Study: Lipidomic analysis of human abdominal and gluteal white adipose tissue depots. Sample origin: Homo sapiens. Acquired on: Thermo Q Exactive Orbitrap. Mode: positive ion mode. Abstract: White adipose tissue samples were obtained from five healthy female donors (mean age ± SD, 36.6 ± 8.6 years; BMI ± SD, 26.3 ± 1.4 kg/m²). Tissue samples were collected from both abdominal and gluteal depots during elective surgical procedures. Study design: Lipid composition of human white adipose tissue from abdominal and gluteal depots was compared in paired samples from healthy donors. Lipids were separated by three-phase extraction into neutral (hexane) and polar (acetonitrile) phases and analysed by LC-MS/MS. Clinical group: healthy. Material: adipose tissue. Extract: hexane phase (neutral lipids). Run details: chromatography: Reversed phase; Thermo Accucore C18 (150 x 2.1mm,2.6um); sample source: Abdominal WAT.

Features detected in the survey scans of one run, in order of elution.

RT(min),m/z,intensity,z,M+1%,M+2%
12.86,795.6128,1.7e5,-,-,-
12.86,270.2797,6.8e4,-,-,-
12.86,341.2693,6.5e4,-,-,-
12.86,299.2222,6.3e4,-,-,-
12.90,790.6569,2.6e5,1,53,-
12.95,419.3527,1.2e6,1,27,-
12.95,709.5397,1.2e6,1,51,-
12.95,531.4786,1.1e6,1,34,-
12.95,562.5207,6.1e5,1,37,-
12.95,614.5366,4.8e5,1,41,-
12.95,725.5140,3.6e5,1,48,-
12.95,764.6414,3.5e5,1,54,-
12.95,714.5890,3.2e5,1,52,-
12.95,619.4923,2.8e5,-,-,-
12.95,769.5968,1.9e5,-,-,-
12.95,662.5740,1.4e5,-,-,-
12.95,411.1729,1.2e5,-,-,-
12.95,478.8450,9.5e4,-,-,-
12.95,304.1549,9.2e4,-,-,-
12.95,767.6599,8.3e4,-,-,-
12.95,455.3145,8.3e4,-,-,-
12.95,469.3940,8.1e4,-,-,-
12.95,454.8665,8.1e4,-,-,-
12.95,385.1547,8.0e4,-,-,-
12.95,454.2939,8.0e4,-,-,-
12.95,446.8889,7.4e4,-,-,-
12.95,305.9127,6.9e4,-,-,-
12.95,363.2939,6.8e4,-,-,-
12.95,378.9011,6.7e4,-,-,-
12.99,388.2549,1.1e5,-,-,-
12.99,349.0608,1.0e5,-,-,-
12.99,795.7264,8.0e4,-,-,-
12.99,439.8728,7.5e4,-,-,-
13.03,865.7692,8.5e4,-,-,-
13.03,561.1106,7.4e4,-,-,-
13.08,301.1416,8.6e5,-,-,-
13.08,724.6093,2.1e5,1,44,-
13.08,391.1080,7.8e4,-,-,-
13.08,395.2888,7.8e4,-,-,-
13.08,544.4252,7.4e4,-,-,-
